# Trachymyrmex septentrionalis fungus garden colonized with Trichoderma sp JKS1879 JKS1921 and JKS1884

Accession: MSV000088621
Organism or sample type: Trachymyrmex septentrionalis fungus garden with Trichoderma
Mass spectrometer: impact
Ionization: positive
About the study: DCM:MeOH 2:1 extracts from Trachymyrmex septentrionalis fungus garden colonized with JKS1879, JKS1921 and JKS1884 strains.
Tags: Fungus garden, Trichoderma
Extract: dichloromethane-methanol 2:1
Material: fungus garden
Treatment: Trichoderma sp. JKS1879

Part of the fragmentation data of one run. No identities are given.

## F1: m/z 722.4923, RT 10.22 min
439.202(12) 440.207(4) 495.264(54) 496.269(14) 497.273(3) 551.327(61) 552.331(17) 553.335(5) 607.391(40) 608.395(16) 609.400(3) 663.454(18) 664.455(7) 685.435(100) 686.440(7)

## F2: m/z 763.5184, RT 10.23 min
98.076(2) 101.076(30) 102.133(100) 103.135(11)

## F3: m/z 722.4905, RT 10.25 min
439.202(14) 440.204(4) 495.265(63) 496.269(21) 497.268(4) 551.326(56) 552.330(16) 553.329(4) 607.389(41) 608.389(20) 609.397(4) 663.451(18) 664.455(8) 665.460(3) 685.434(100) 686.436(6)

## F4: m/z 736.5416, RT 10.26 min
144.103(3) 162.116(4) 236.149(38) 456.365(14) 457.365(4) 457.394(2) 474.376(100) 475.382(20) 480.367(12) 481.378(4) 495.265(4) 498.376(29) 499.387(6) 551.318(2) 607.375(4)

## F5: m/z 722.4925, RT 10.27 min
439.201(7) 495.265(28) 496.267(9) 497.269(2) 551.328(32) 552.333(9) 607.389(16) 608.391(7) 609.395(2) 663.454(8) 664.455(4) 685.433(100) 686.438(5)

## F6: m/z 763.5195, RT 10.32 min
98.078(8) 99.097(3) 101.077(100) 102.080(5) 102.133(82) 103.137(3) 236.156(7) 282.187(3) 375.299(4) 483.403(3) 498.382(8) 499.379(5) 500.355(3) 501.396(4) 672.531(3) 673.521(4) 760.595(3) 761.615(5)

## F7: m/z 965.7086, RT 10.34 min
335.219(26) 669.444(23) 669.470(22) 685.467(34) 686.483(21) 708.489(39) 709.504(25) 725.493(100) 726.508(42) 749.493(52) 750.503(27) 819.578(44) 820.583(25) 837.589(88) 838.598(46) 839.596(28) 877.611(33) 965.703(24)

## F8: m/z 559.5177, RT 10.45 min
133.979(3) 149.105(3) 219.182(5) 220.174(4) 284.335(3) 287.144(5) 312.357(6) 352.345(3) 556.571(4) 559.515(100)

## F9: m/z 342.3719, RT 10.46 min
142.164(5) 151.131(3) 156.174(3) 170.193(5) 171.194(5) 198.221(5) 226.251(3) 240.270(7) 254.284(100) 255.289(28) 256.300(17) 272.294(60) 273.303(19) 282.309(7) 283.320(9) 310.345(7) 311.341(5) 340.392(33)

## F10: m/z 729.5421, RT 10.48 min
109.109(3) 223.201(3) 317.201(3) 319.225(15) 335.224(3) 340.291(4) 433.305(100) 434.262(4) 434.313(32) 435.311(5) 645.501(3) 685.436(43) 686.445(22) 687.450(4) 711.523(4) 727.544(9) 727.597(3) 729.548(27)

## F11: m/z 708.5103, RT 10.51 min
144.100(9) 236.153(19) 300.323(15) 439.201(15) 440.199(13) 472.356(13) 474.374(37) 475.382(9) 495.261(100) 496.268(32) 551.325(85) 552.334(35) 553.339(10) 607.388(76) 608.389(30) 663.452(43) 664.452(11) 665.443(9)

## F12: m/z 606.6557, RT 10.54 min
97.109(2) 267.270(2) 270.319(1) 282.318(2) 284.295(3) 284.329(4) 296.337(7) 297.334(3) 312.368(2) 323.330(4) 340.391(2) 341.405(2) 352.388(4) 354.366(2) 548.318(2) 590.643(2) 604.630(4) 606.656(100)

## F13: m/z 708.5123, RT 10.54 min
236.154(29) 283.255(9) 300.328(18) 375.316(13) 439.204(25) 472.362(12) 473.370(14) 474.380(79) 475.380(14) 495.262(84) 496.272(24) 551.327(100) 552.339(20) 607.391(95) 608.391(38) 642.514(12) 663.451(37) 664.459(19)

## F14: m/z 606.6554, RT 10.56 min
267.265(2) 268.276(5) 284.301(5) 285.333(3) 296.331(6) 297.336(4) 298.311(3) 323.334(8) 340.389(4) 352.357(2) 352.391(6) 353.402(2) 354.402(2) 356.382(2) 590.667(4) 591.649(2) 604.652(3) 606.658(100)

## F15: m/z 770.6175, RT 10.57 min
184.076(18) 236.150(44) 260.144(17) 377.317(16) 456.364(21) 474.375(100) 475.381(25) 496.357(12) 514.372(14) 640.481(39) 641.477(16) 734.607(19) 736.618(35) 737.621(20) 750.578(14) 752.608(45) 753.601(27) 754.607(16)

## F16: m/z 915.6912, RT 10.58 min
181.047(38) 240.059(37) 253.066(24) 335.218(20) 353.160(19) 377.264(30) 449.288(28) 461.356(37) 591.259(40) 600.400(27) 684.507(20) 701.499(24) 714.576(24) 809.589(19) 827.600(100) 828.607(75) 897.690(26) 915.698(24)

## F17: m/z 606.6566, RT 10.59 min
111.125(2) 267.274(3) 268.276(2) 284.290(3) 284.316(3) 285.350(2) 296.332(6) 323.329(6) 329.358(2) 340.387(3) 352.322(2) 352.357(2) 352.398(6) 355.376(2) 548.322(3) 591.657(2) 604.669(3) 606.655(100)

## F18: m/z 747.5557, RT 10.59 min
145.066(7) 367.183(8) 378.318(7) 432.294(8) 433.306(100) 434.311(55) 449.266(12) 451.288(10) 474.378(11) 492.320(64) 493.320(21) 505.327(31) 519.340(8) 524.311(16) 547.385(8) 576.410(17) 617.420(15) 747.553(51)

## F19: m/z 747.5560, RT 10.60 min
207.101(8) 307.169(4) 319.226(4) 337.227(5) 433.306(100) 434.313(43) 435.320(5) 452.287(4) 492.320(24) 493.323(10) 494.339(5) 505.331(14) 506.336(4) 605.416(5) 617.417(55) 618.423(21) 619.420(4) 747.562(29)

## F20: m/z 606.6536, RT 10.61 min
143.117(2) 184.201(2) 267.265(9) 268.274(3) 284.332(3) 296.334(9) 297.337(2) 300.320(3) 323.323(7) 338.385(3) 352.352(2) 352.389(7) 356.396(4) 548.327(2) 590.658(9) 604.639(5) 604.681(4) 606.654(100)

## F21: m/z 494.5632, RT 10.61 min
113.136(2) 242.283(7) 244.297(2) 254.292(2) 256.292(2) 282.313(8) 283.314(2) 284.330(5) 296.329(2) 299.892(2) 300.326(57) 301.335(4) 341.395(2) 388.397(2) 436.312(2) 492.493(2) 492.547(3) 494.564(100)

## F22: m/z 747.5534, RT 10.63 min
207.100(11) 320.221(3) 433.306(100) 434.308(26) 435.317(7) 451.322(3) 474.383(3) 491.267(4) 492.318(6) 505.325(4) 599.397(5) 617.418(75) 618.421(22) 619.426(8) 620.413(4) 729.541(3) 730.546(3) 747.551(23)

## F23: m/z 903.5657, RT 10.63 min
460.225(16) 492.250(18) 505.224(12) 515.244(11) 519.237(29) 520.246(79) 521.249(27) 548.277(12) 575.266(18) 593.273(14) 606.285(85) 607.288(27) 608.287(11) 635.282(14) 703.346(10) 885.560(13) 886.559(22) 903.565(100)

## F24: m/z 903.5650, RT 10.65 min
460.224(22) 461.229(9) 492.252(24) 493.254(13) 505.223(12) 519.237(30) 520.246(100) 521.249(34) 548.276(17) 575.264(16) 593.275(12) 606.283(87) 607.287(31) 635.288(11) 885.561(15) 886.563(21) 887.565(12) 903.565(84)

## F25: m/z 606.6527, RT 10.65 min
109.103(3) 267.272(11) 284.303(4) 285.329(2) 296.329(5) 299.350(2) 323.338(4) 324.349(1) 326.379(2) 341.412(1) 352.391(10) 370.362(2) 436.476(2) 548.321(2) 590.653(4) 604.603(2) 604.664(5) 606.653(100)

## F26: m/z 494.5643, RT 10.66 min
140.155(2) 186.220(4) 221.190(2) 242.286(2) 243.286(2) 268.303(5) 270.316(4) 282.318(7) 284.334(5) 285.338(2) 300.324(49) 301.336(7) 326.390(4) 338.374(4) 341.395(2) 434.899(2) 492.545(9) 494.563(100)

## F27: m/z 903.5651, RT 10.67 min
460.224(18) 461.228(7) 492.251(19) 505.223(13) 515.241(7) 519.239(24) 520.244(100) 521.248(28) 548.275(16) 575.264(14) 593.275(11) 606.283(92) 607.285(35) 635.287(14) 885.558(9) 886.561(19) 887.571(10) 903.565(85)

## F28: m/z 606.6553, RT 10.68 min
123.117(3) 267.266(4) 270.320(4) 282.334(3) 284.299(5) 296.332(10) 297.332(2) 300.318(2) 323.332(7) 328.350(2) 341.411(3) 352.402(5) 353.395(3) 354.374(2) 356.383(3) 590.643(4) 604.679(4) 606.653(100)

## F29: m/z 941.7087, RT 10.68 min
317.207(18) 335.222(15) 629.483(13) 684.493(17) 701.496(27) 702.511(12) 713.497(23) 753.525(12) 765.529(57) 766.533(23) 823.602(11) 835.605(43) 836.613(23) 853.624(100) 854.622(57) 855.620(19) 923.706(12) 941.721(19)

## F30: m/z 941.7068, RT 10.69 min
317.204(13) 335.221(22) 377.264(12) 541.388(18) 611.472(14) 629.473(18) 683.485(13) 701.499(19) 713.493(17) 740.591(11) 765.525(44) 766.526(24) 835.609(37) 836.614(27) 837.617(12) 853.620(100) 854.617(37) 941.703(12)

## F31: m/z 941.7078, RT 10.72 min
335.217(32) 449.284(14) 461.358(20) 541.385(16) 684.492(16) 701.495(36) 713.500(17) 724.528(20) 740.589(20) 765.527(37) 766.537(20) 835.613(34) 836.612(14) 853.617(100) 854.626(58) 855.629(16) 923.693(23) 941.700(14)

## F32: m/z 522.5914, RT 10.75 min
181.143(4) 239.235(6) 242.283(5) 256.302(6) 267.273(7) 268.304(11) 270.315(12) 286.311(4) 296.331(5) 326.313(3) 329.361(4) 336.366(4) 352.394(5) 354.369(5) 437.464(3) 520.480(3) 520.579(7) 522.594(100)

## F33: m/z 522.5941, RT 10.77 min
154.159(3) 168.144(3) 239.237(12) 240.238(3) 267.273(3) 268.264(3) 270.278(2) 270.314(18) 282.313(4) 284.325(4) 285.340(3) 328.359(4) 356.397(3) 357.384(4) 370.403(3) 506.562(5) 520.575(6) 522.591(100)

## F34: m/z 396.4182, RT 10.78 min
109.105(9) 127.156(5) 142.126(4) 340.405(5) 378.409(5) 379.412(5) 380.319(6) 396.417(100)

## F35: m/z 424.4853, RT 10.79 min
100.081(3) 118.125(2) 228.276(2) 254.285(2) 256.299(3) 272.296(12) 282.306(3) 284.349(2) 300.323(16) 301.330(4) 310.342(2) 327.383(2) 338.374(3) 340.391(3) 353.410(2) 380.391(2) 422.462(4) 424.486(100)

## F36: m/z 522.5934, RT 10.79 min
95.092(3) 183.176(3) 239.235(5) 254.280(3) 267.265(3) 268.302(8) 270.315(10) 282.310(4) 296.328(7) 300.321(4) 305.209(3) 338.369(4) 352.350(3) 370.404(3) 380.418(3) 463.272(3) 520.580(10) 522.595(100)

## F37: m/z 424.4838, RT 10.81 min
112.108(2) 185.176(2) 195.172(2) 200.241(3) 205.197(2) 237.108(2) 254.286(7) 272.290(5) 282.321(2) 300.324(39) 301.330(4) 310.356(2) 312.356(2) 338.378(4) 340.395(3) 406.429(2) 424.486(100)

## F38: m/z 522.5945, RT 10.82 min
244.265(3) 267.274(5) 268.299(9) 270.313(7) 271.315(6) 272.294(3) 282.317(6) 296.332(7) 300.328(3) 312.362(3) 354.375(9) 356.396(5) 357.380(3) 370.374(4) 487.414(3) 506.573(5) 520.581(16) 522.595(100)

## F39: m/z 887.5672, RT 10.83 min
95.082(3) 155.106(2) 176.153(3) 367.248(2) 455.332(2) 502.269(3) 534.233(2) 548.194(2) 575.270(4) 576.267(3) 593.275(4) 594.304(4) 637.492(3) 665.653(2) 671.485(3) 827.537(4) 828.551(3) 887.569(100)

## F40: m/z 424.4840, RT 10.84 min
195.096(2) 254.282(7) 256.302(7) 272.288(4) 273.309(3) 280.281(3) 282.314(7) 284.332(4) 298.351(2) 300.327(17) 301.324(4) 302.334(2) 310.346(3) 338.377(9) 339.377(4) 354.355(3) 422.465(5) 424.485(100)

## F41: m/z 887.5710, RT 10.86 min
118.088(4) 135.120(4) 191.179(4) 209.081(5) 253.072(4) 271.134(4) 287.198(4) 335.221(4) 353.165(4) 397.214(3) 449.279(7) 506.359(4) 575.256(4) 593.255(7) 655.483(4) 753.583(4) 827.549(8) 887.569(100)

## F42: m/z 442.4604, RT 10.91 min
184.205(9) 191.173(5) 282.314(10) 284.327(5) 300.326(39) 338.375(75) 339.378(6) 340.392(100) 341.392(13) 342.410(6) 355.177(6) 356.385(56) 357.389(19) 394.437(5) 422.466(6) 424.453(12) 425.436(5) 439.506(11)

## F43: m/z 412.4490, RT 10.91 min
217.040(6) 254.285(16) 258.277(9) 272.293(10) 282.314(10) 284.330(19) 300.325(100) 301.328(13) 326.380(8) 337.160(5) 338.380(6) 340.396(7) 356.385(30) 357.391(20) 358.394(6) 410.427(5) 410.473(65) 412.447(5)

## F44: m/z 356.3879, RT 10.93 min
198.220(2) 282.316(6) 300.325(100) 301.330(20) 310.347(5) 354.409(67)

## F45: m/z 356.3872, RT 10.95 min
282.316(10) 283.319(3) 300.325(100) 301.328(18) 354.408(29)

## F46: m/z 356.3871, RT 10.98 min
282.314(11) 300.326(100) 301.330(19) 354.408(30)

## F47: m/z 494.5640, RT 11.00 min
133.101(2) 156.107(2) 239.243(2) 242.286(2) 267.262(2) 270.311(2) 282.318(8) 283.320(1) 284.310(2) 284.336(5) 285.338(2) 300.324(55) 301.329(14) 329.361(2) 437.017(1) 492.519(3) 492.554(4) 494.561(100)

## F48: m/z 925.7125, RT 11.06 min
319.225(22) 335.225(21) 447.345(21) 613.481(22) 614.484(17) 629.471(20) 672.485(18) 673.500(17) 685.505(24) 741.563(20) 796.618(57) 797.626(24) 837.623(100) 838.623(42) 839.637(19) 907.701(42) 908.705(29) 925.706(79)

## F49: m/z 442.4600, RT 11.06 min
102.130(7) 109.107(8) 119.127(8) 237.106(7) 241.200(6) 267.244(6) 284.326(7) 300.299(9) 326.346(7) 338.380(55) 339.380(18) 340.394(100) 341.390(24) 356.395(41) 357.397(12) 394.424(6) 424.457(11) 439.520(8)

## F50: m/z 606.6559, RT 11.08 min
207.106(2) 267.268(6) 284.296(3) 285.336(3) 296.335(6) 298.306(2) 323.329(7) 324.332(3) 326.381(2) 328.358(2) 340.390(4) 352.391(10) 353.405(3) 370.363(2) 590.663(2) 591.659(2) 604.630(5) 606.655(100)

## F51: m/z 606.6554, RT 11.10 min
267.266(3) 268.277(2) 284.293(8) 285.296(2) 296.298(2) 296.329(8) 297.327(3) 323.327(9) 324.325(4) 326.374(4) 328.365(2) 338.374(3) 340.393(3) 352.382(6) 356.393(3) 590.677(3) 604.652(6) 606.655(100)

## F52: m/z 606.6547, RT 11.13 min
267.266(11) 282.320(2) 284.296(4) 284.335(4) 296.329(8) 297.334(2) 298.315(2) 300.339(2) 323.316(3) 328.359(3) 340.386(5) 352.388(5) 353.395(3) 354.375(2) 590.643(2) 604.642(4) 604.680(4) 606.654(100)

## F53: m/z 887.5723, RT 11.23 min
336.204(5) 462.364(8) 486.341(5) 575.274(7) 589.486(6) 592.269(9) 593.276(7) 595.290(5) 753.586(5) 755.610(8) 757.612(6) 758.607(5) 795.619(7) 796.617(8) 827.560(10) 883.704(9) 885.736(6) 887.569(100)

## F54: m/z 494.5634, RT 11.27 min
115.965(5) 153.075(5) 167.994(5) 183.058(4) 263.095(5) 265.067(5) 284.333(5) 300.326(93) 301.330(9) 302.332(5) 322.348(5) 353.407(5) 492.549(8) 494.564(100)

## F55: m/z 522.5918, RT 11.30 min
183.179(6) 239.240(9) 244.172(5) 267.263(14) 269.283(8) 270.312(12) 271.308(6) 284.329(8) 310.343(10) 328.358(16) 340.389(6) 356.389(7) 370.402(8) 506.561(5) 507.565(5) 520.067(5) 520.594(13) 522.594(100)

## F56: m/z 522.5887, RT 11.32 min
110.107(4) 156.109(4) 163.077(4) 198.187(4) 213.238(4) 239.239(5) 268.307(4) 270.288(5) 270.316(15) 286.310(5) 300.326(8) 328.355(5) 338.373(4) 356.390(9) 448.936(5) 520.558(8) 520.592(7) 522.591(100)

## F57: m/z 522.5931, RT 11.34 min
110.101(5) 221.172(4) 239.241(7) 251.084(4) 268.302(8) 270.319(5) 271.317(5) 282.310(10) 291.140(3) 305.322(3) 328.358(9) 339.376(4) 341.391(3) 356.386(9) 370.405(3) 371.386(3) 520.578(6) 522.591(100)

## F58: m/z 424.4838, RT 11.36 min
144.180(3) 168.109(3) 172.208(4) 200.233(5) 223.856(4) 256.296(6) 272.286(4) 284.327(9) 300.325(22) 301.335(6) 310.346(3) 338.380(12) 339.372(4) 340.388(4) 340.413(4) 352.399(4) 422.474(4) 424.486(100)

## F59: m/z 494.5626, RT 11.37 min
241.272(3) 242.282(4) 256.299(5) 270.018(3) 282.313(13) 284.293(3) 284.333(3) 300.325(95) 301.337(6) 328.373(3) 336.802(8) 341.393(3) 370.396(3) 492.543(9) 494.562(100)

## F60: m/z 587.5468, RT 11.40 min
240.265(4) 282.321(5) 312.300(6) 339.208(3) 340.394(8) 444.762(3) 584.585(6) 585.676(3) 587.546(100)
